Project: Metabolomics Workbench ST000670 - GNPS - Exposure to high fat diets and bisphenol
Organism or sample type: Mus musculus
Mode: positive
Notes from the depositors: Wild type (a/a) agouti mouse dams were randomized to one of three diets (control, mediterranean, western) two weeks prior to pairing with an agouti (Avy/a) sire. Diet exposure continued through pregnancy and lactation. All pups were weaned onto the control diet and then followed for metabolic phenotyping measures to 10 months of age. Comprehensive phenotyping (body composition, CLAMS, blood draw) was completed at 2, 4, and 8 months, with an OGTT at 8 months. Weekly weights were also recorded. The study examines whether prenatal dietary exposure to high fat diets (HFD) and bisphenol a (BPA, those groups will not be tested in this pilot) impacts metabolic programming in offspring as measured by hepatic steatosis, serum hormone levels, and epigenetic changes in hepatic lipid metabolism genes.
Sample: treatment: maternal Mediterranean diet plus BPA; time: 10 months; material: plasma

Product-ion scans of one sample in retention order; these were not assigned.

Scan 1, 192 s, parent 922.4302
521.1396 / 3
594.1689 / 4
638.1583 / 5
656.1705 / 71
719.5616 / 29
922.4321 / 100

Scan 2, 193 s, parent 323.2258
56.9647 / 12
56.9833 / 2
197.1294 / 12
279.1822 / 11
323.2240 / 100

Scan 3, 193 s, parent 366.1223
157.1210 / 2
197.0858 / 3
297.1747 / 2
323.1083 / 2
323.1505 / 4
341.2347 / 100
359.2459 / 85

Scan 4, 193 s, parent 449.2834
59.0628 / 20
104.9923 / 13
137.0184 / 2
257.1321 / 2
315.2233 / 3
323.2187 / 9
341.2362 / 31
359.2444 / 26
361.2770 / 14
364.2474 / 5
366.1969 / 10
366.2596 / 6
366.3001 / 2
367.2821 / 100
373.2589 / 6
383.2784 / 8
389.2595 / 14
389.2734 / 3
393.0665 / 4
407.2592 / 19
425.2791 / 4

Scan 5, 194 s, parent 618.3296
498.1462 / 3
557.1632 / 25
616.1757 / 100
616.3419 / 4
618.3310 / 75

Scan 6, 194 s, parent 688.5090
177.0891 / 7
498.1425 / 3
557.1640 / 14
559.1642 / 5
559.1845 / 2
616.1763 / 43
616.3354 / 3
618.1808 / 39
618.3301 / 100
676.2384 / 4
688.4997 / 26

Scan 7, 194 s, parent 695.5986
177.0907 / 2
350.3055 / 3
351.3075 / 100
557.1640 / 4
559.1762 / 2
580.5319 / 2
616.1758 / 18
618.1820 / 9
618.3285 / 31
676.2348 / 3
688.5064 / 20
695.6042 / 29

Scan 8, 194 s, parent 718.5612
350.3015 / 4
351.3086 / 100
557.1622 / 3
580.5367 / 3
616.1791 / 6
618.1827 / 7
618.3330 / 15
688.5036 / 11
695.3539 / 9
695.4138 / 3
695.4628 / 3
695.5077 / 4
695.6004 / 16
718.5641 / 77

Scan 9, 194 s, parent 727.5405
327.2205 / 6
341.2366 / 7
345.2298 / 5
351.3082 / 8
359.2472 / 3
383.2500 / 6
443.2688 / 23
607.4973 / 10
667.5185 / 100
685.5276 / 2
695.6006 / 4
718.5661 / 29
727.5419 / 14

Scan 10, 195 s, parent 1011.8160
327.2202 / 5
345.2334 / 5
383.2471 / 3
401.2536 / 2
443.2662 / 22
607.4982 / 2
635.4919 / 3
653.5040 / 3
667.5189 / 91
685.5268 / 2
718.5584 / 3
727.5361 / 20
787.5621 / 17
787.6115 / 2
951.7898 / 2
1011.8113 / 100

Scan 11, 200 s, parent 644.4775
133.0648 / 2
133.0859 / 2
177.0906 / 29
221.1375 / 1
353.1821 / 1
459.2545 / 3
459.2773 / 5
526.2122 / 1
539.2768 / 1
582.2845 / 2
602.3537 / 11
621.2867 / 1
625.3795 / 1
625.4309 / 32
627.2993 / 1
627.4370 / 1
627.4690 / 1
636.3885 / 1
638.3087 / 4
638.3422 / 11
638.4265 / 23
644.4764 / 100

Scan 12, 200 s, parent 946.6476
177.0899 / 21
367.2842 / 3
459.2700 / 5
602.3576 / 72
616.1730 / 13
617.1818 / 25
618.1755 / 2
625.4376 / 14
627.4317 / 2
638.3571 / 2
638.4235 / 7
644.4744 / 100
654.1698 / 3
901.4609 / 3
946.6473 / 8

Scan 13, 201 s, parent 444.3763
59.0624 / 65
165.0880 / 5
199.0713 / 8
299.1626 / 5
315.1851 / 13
323.2272 / 5
327.2200 / 7
328.2230 / 17
341.2335 / 10
342.2396 / 43
346.2323 / 14
359.2505 / 10
360.2486 / 24
381.2966 / 10
384.2524 / 16
399.2469 / 14
399.3246 / 5
402.2613 / 9
409.3149 / 9
427.3097 / 17
427.3510 / 8
444.3790 / 100

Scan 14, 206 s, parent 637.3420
165.0320 / 5
337.0268 / 2
353.1866 / 8
393.0848 / 4
525.1829 / 2
525.2161 / 2
557.1605 / 20
581.2784 / 8
616.1744 / 100
623.3010 / 10
635.3063 / 2

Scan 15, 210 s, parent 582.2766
159.0803 / 2
184.0708 / 8
215.1405 / 3
223.0503 / 8
279.1131 / 9
335.1733 / 2
397.0661 / 3
453.1258 / 6
509.1843 / 35
533.2817 / 3
560.4083 / 10
565.2454 / 100
578.3343 / 3
578.4159 / 82
582.2733 / 13

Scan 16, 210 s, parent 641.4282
215.1381 / 2
219.1727 / 30
223.0503 / 9
279.1128 / 9
377.0975 / 3
397.0542 / 3
413.2722 / 3
453.1222 / 9
453.1449 / 3
509.1853 / 36
565.2460 / 100
578.3437 / 2
578.4165 / 30
582.2709 / 15
582.4342 / 5
624.3978 / 4
641.4338 / 20

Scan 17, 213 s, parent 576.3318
119.0848 / 56
133.0634 / 15
135.0772 / 2
251.0413 / 3
263.1247 / 5
307.1171 / 10
363.1707 / 5
391.2839 / 4
397.1970 / 14
411.1805 / 6
419.2400 / 9
423.2275 / 2
436.3295 / 3
475.2900 / 6
475.3104 / 2
478.3841 / 12
492.3182 / 2
492.3450 / 4
492.4000 / 12
531.2732 / 100
559.2851 / 3
576.3301 / 59

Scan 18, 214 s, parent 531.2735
115.0542 / 2
117.0712 / 1
119.0853 / 72
133.0637 / 19
135.0791 / 2
149.0237 / 3
235.1480 / 5
243.1030 / 4
263.1279 / 5
307.1181 / 5
313.1522 / 2
397.1995 / 9
411.1795 / 7
531.2746 / 100

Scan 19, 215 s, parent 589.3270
59.0623 / 24
119.0855 / 2
149.1355 / 2
243.1005 / 2
251.1976 / 6
263.1277 / 2
279.2330 / 11
397.1989 / 10
411.1938 / 2
513.4340 / 2
531.2755 / 74
531.3262 / 2
531.3807 / 3
531.4423 / 14
548.3054 / 2
548.3870 / 3
548.4677 / 17
587.4366 / 2
589.3275 / 100

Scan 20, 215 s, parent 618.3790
88.1127 / 25
228.2679 / 4
397.2008 / 4
500.1552 / 2
531.2755 / 24
531.4367 / 2
545.1555 / 2
548.4810 / 3
557.1667 / 3
558.1639 / 3
559.1702 / 21
589.3282 / 84
589.4072 / 5
618.3773 / 100

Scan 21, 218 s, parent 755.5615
126.0210 / 5
310.3101 / 7
319.2433 / 2
337.2519 / 7
355.2629 / 7
365.1362 / 3
462.2663 / 26
480.2773 / 100
498.2878 / 49
720.5211 / 2
738.5332 / 31
755.5604 / 38

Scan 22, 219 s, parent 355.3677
59.0542 / 3
149.0564 / 5
175.1366 / 2
273.1466 / 2
298.3080 / 30
310.3114 / 5
314.2802 / 2
315.1428 / 7
332.2902 / 100
338.2262 / 2
355.3673 / 25

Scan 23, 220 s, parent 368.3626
59.0619 / 99
59.0835 / 2
101.0592 / 15
102.1277 / 3
131.0707 / 3
159.0985 / 6
222.1268 / 3
330.2478 / 6
350.2552 / 8
351.1604 / 4
351.1895 / 4
351.2063 / 4
351.2378 / 30
355.3637 / 4
365.1348 / 19
365.1502 / 7
365.2146 / 23
365.2478 / 4
365.2678 / 14
365.3211 / 100
365.3651 / 4
368.3593 / 26

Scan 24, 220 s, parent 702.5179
133.0655 / 4
133.0862 / 1
149.0182 / 1
177.0899 / 24
311.1766 / 1
312.3236 / 2
312.3591 / 1
371.9039 / 1
383.3013 / 2
383.3305 / 10
391.2847 / 1
393.2915 / 1
429.1813 / 2
429.2399 / 22
429.2870 / 1
429.3129 / 3
429.3333 / 1
429.3699 / 2
503.2854 / 6
616.1739 / 8
700.2766 / 2
702.5101 / 100

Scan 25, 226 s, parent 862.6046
576.2698 / 3
621.3643 / 3
632.3304 / 4
653.2821 / 4
761.4809 / 4
817.5444 / 16
839.4175 / 5
839.5270 / 100
862.6038 / 38

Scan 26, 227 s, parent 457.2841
173.0409 / 3
191.0508 / 3
285.1674 / 2
289.0971 / 13
303.1798 / 3
323.2257 / 3
341.2346 / 28
345.1609 / 21
355.2489 / 9
359.2476 / 25
373.2627 / 6
381.9733 / 2
396.2860 / 2
397.2847 / 14
401.2235 / 86
401.2947 / 3
415.2724 / 5
415.3038 / 15
416.2774 / 3
457.2844 / 100

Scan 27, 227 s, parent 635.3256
163.1101 / 4
219.1725 / 5
223.0504 / 2
241.1977 / 1
271.2027 / 2
279.1125 / 3
335.1783 / 1
341.2361 / 2
345.1606 / 1
359.2510 / 1
361.0946 / 2
401.2225 / 6
457.2876 / 5
457.3437 / 3
467.1384 / 7
523.1993 / 16
579.2607 / 26
594.1427 / 2
616.1787 / 2
617.1734 / 2
618.1804 / 11
635.3256 / 100

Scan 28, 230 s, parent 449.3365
59.0621 / 100
383.3335 / 3
389.3384 / 2
393.2937 / 3
401.3441 / 19
407.2571 / 3
449.3366 / 50

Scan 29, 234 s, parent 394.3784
57.0711 / 3
59.0622 / 100
149.0222 / 14
150.0253 / 4
151.0260 / 12
195.1230 / 7
336.3254 / 2
374.2222 / 3
377.3206 / 12
381.2987 / 25
381.3817 / 41
394.3792 / 14

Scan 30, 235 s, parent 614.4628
133.0647 / 4
133.0865 / 2
177.0903 / 58
184.0716 / 2
355.3581 / 1
414.2679 / 4
415.2281 / 7
415.2610 / 1
453.3405 / 1
478.3573 / 2
478.3928 / 2
479.3995 / 2
494.3541 / 2
496.3620 / 23
555.1651 / 5
614.4627 / 100

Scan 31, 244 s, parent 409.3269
57.0713 / 2
71.0862 / 3
113.1318 / 2
149.0222 / 100
150.0255 / 46
167.0324 / 15
168.0364 / 7
279.1578 / 4
280.1617 / 8
392.2877 / 51
409.3280 / 36

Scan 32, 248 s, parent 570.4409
133.0642 / 5
133.0870 / 2
149.0218 / 21
150.0257 / 25
151.0277 / 20
167.0332 / 2
168.0377 / 5
169.0350 / 3
177.0899 / 78
210.0798 / 3
281.1651 / 6
371.2067 / 13
371.2438 / 2
391.2803 / 3
393.2220 / 4
393.2901 / 33
393.3586 / 2
570.4341 / 100

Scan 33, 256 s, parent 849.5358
219.1741 / 4
608.2598 / 14
664.3224 / 6
720.3843 / 3
773.5193 / 11
786.5153 / 100
786.5919 / 10
849.5331 / 58

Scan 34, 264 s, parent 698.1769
184.0731 / 9
521.1411 / 11
562.4230 / 8
580.4333 / 95
594.1701 / 10
612.1799 / 3
626.1600 / 5
638.1619 / 4
653.3353 / 12
656.1686 / 100
698.1789 / 49

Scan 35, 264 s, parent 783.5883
126.0226 / 2
184.0722 / 27
337.2484 / 3
355.2621 / 3
393.2946 / 6
413.2650 / 4
462.2678 / 13
480.2775 / 48
498.2864 / 23
656.1702 / 4
758.4834 / 2
758.5694 / 100
766.5685 / 17
783.5779 / 85

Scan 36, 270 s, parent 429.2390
109.0992 / 2
279.0890 / 3
324.2350 / 3
324.3255 / 100
383.3295 / 2
429.2398 / 62

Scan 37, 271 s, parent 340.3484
57.0718 / 2
69.0708 / 3
83.0862 / 2
121.1008 / 3
135.1156 / 3
136.1172 / 2
149.1316 / 4
163.1493 / 2
177.1618 / 2
282.2836 / 2
296.3317 / 4
303.3041 / 12
305.3113 / 8
321.3149 / 20
323.3208 / 14
338.3411 / 84
340.3478 / 100

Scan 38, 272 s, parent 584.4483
133.0636 / 9
177.0901 / 67
247.0088 / 4
315.1884 / 3
321.3157 / 3
338.3425 / 6
360.3237 / 100
371.2021 / 7
383.3297 / 68
383.3979 / 47
441.3235 / 3
584.4495 / 93

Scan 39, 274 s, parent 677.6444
303.3038 / 3
304.3072 / 4
305.3100 / 2
321.3145 / 6
322.3181 / 10
323.3217 / 5
338.3418 / 51
339.3457 / 100
340.3487 / 50
617.1780 / 2

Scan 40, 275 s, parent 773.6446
322.3192 / 3
338.3418 / 9
339.3443 / 18
340.3488 / 10
394.2992 / 10
435.4008 / 2
436.3095 / 100
454.3202 / 4
496.3668 / 3
677.6827 / 12
773.6433 / 66

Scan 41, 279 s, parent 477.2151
147.0204 / 4
147.1169 / 3
159.0803 / 3
165.0310 / 3
193.0411 / 2
213.1628 / 3
215.1430 / 10
223.0518 / 14
241.0621 / 3
243.1742 / 3
271.2058 / 17
279.1150 / 25
305.0335 / 15
335.1779 / 49
361.0972 / 36
417.1598 / 100
473.2213 / 2
477.2172 / 3

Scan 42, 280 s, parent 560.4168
88.1125 / 33
147.0193 / 2
147.1163 / 2
159.0814 / 3
213.1616 / 4
215.1409 / 12
223.0524 / 20
227.0858 / 3
241.0599 / 6
243.1717 / 4
271.2047 / 19
279.1148 / 28
281.1318 / 2
287.0253 / 3
297.1190 / 2
305.0353 / 20
335.1769 / 42
361.0961 / 38
417.1593 / 62
421.1612 / 3
477.2108 / 4
560.4202 / 100

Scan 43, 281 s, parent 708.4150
88.1136 / 17
643.2922 / 13
706.1550 / 1
708.4155 / 100

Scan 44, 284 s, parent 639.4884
223.0509 / 9
224.0542 / 6
271.2047 / 7
272.2083 / 9
279.1135 / 11
280.1169 / 9
335.1761 / 12
336.1800 / 15
453.1212 / 13
454.1249 / 18
509.1829 / 29
510.1858 / 50
565.2460 / 15
566.2476 / 61
620.3245 / 5
621.3094 / 10
622.3097 / 100
623.3586 / 14
623.7714 / 5
623.9374 / 11
624.1329 / 10
624.3224 / 8

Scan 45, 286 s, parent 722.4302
102.1280 / 23
509.1828 / 5
565.2455 / 4
621.3085 / 70
679.3611 / 13
722.4267 / 100

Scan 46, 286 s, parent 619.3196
175.0119 / 2
184.0708 / 7
205.0441 / 3
223.0508 / 15
224.0554 / 7
241.0602 / 4
271.2078 / 4
272.2051 / 4
279.1122 / 5
280.1145 / 5
335.1801 / 6
336.1823 / 4
397.0582 / 6
453.1243 / 14
454.1270 / 14
509.1798 / 46
510.1884 / 68
564.6626 / 3
565.2431 / 43
566.2509 / 87
566.4554 / 100
570.2487 / 8

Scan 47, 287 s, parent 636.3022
223.0506 / 10
241.0611 / 5
279.1064 / 4
279.1248 / 6
280.1151 / 7
335.1741 / 7
397.0554 / 7
453.1028 / 5
453.1219 / 22
454.1262 / 7
509.1843 / 41
510.1873 / 56
527.2092 / 4
565.2460 / 45
566.2481 / 100
566.4532 / 93
569.2498 / 10
619.1670 / 16
619.1976 / 8
619.2993 / 14
619.3245 / 4
621.3035 / 38

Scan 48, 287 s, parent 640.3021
223.0517 / 3
272.2088 / 2
279.1143 / 2
280.1178 / 3
335.1763 / 2
336.1800 / 3
337.1830 / 3
454.1261 / 5
455.1288 / 5
509.1844 / 2
510.1887 / 15
511.1912 / 25
566.2502 / 7
567.2538 / 25
622.3130 / 9
623.3144 / 100

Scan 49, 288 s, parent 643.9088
223.0530 / 3
455.1262 / 7
456.1295 / 6
510.1889 / 4
511.1906 / 17
512.1920 / 25
567.2507 / 6
568.2524 / 19
623.3149 / 5
624.3179 / 100
641.3453 / 6
642.2310 / 4

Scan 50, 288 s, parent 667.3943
509.1833 / 3
510.1879 / 8
566.2495 / 7
621.3090 / 8
622.3127 / 100
643.2903 / 7
644.2936 / 18

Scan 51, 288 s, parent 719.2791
433.1528 / 2
434.1562 / 2
453.1208 / 2
454.1265 / 2
509.1853 / 4
510.1869 / 10
566.2467 / 7
621.3069 / 8
622.3102 / 100
667.3691 / 57
719.2764 / 33

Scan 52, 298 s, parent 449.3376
59.0624 / 100
149.0232 / 29
167.0322 / 4
261.1465 / 3
275.1601 / 3
279.1577 / 7
391.2833 / 48
391.3105 / 3
413.2645 / 3
419.3124 / 15
436.3427 / 70
436.3763 / 3
436.4070 / 2
449.3345 / 56

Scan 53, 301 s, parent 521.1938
147.0194 / 8
147.1163 / 3
165.0304 / 9
210.9917 / 3
229.0019 / 4
305.0326 / 6
335.1741 / 2
361.0954 / 11
417.1580 / 100
521.1976 / 64

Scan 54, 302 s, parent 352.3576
67.0533 / 4
115.0753 / 10
121.1041 / 4
149.0246 / 34
173.0490 / 7
177.0424 / 16
183.0358 / 5
184.1258 / 5
195.0169 / 26
195.0552 / 18
201.0474 / 4
201.0670 / 5
205.0937 / 7
219.0569 / 40
220.1596 / 5
237.0601 / 17
237.1003 / 4
279.0935 / 91
279.1644 / 9
279.1774 / 11
335.3290 / 7
352.3570 / 100

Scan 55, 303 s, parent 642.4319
156.1371 / 3
174.1481 / 10
325.3110 / 18
458.4210 / 100
625.4081 / 11
642.4392 / 5

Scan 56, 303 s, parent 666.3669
335.1763 / 2
458.4195 / 2
509.1869 / 8
565.2507 / 6
621.3095 / 71
643.2913 / 65
666.3672 / 100

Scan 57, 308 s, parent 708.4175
88.1120 / 15
184.0727 / 41
616.1746 / 16
617.1777 / 3
675.4233 / 6
675.5424 / 100
708.4131 / 96

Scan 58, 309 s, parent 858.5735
59.0621 / 4
163.1112 / 2
219.1731 / 4
374.2712 / 1
387.2896 / 2
452.2112 / 1
470.2324 / 3
526.2866 / 2
576.2693 / 6
632.3312 / 8
673.5178 / 36
675.5392 / 1
688.3942 / 20
708.4102 / 2
744.4535 / 6
800.5171 / 3
817.5474 / 28
858.5634 / 100

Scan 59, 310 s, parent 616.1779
184.0728 / 3
498.1470 / 1
557.1633 / 13
590.4554 / 3
608.4644 / 31
614.2142 / 1
616.1767 / 100

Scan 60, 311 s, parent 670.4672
119.0846 / 3
239.2380 / 3
385.2955 / 6
498.1472 / 2
501.3574 / 4
519.3677 / 10
557.1630 / 21
608.4624 / 6
616.1764 / 100
653.4440 / 13
670.4707 / 8
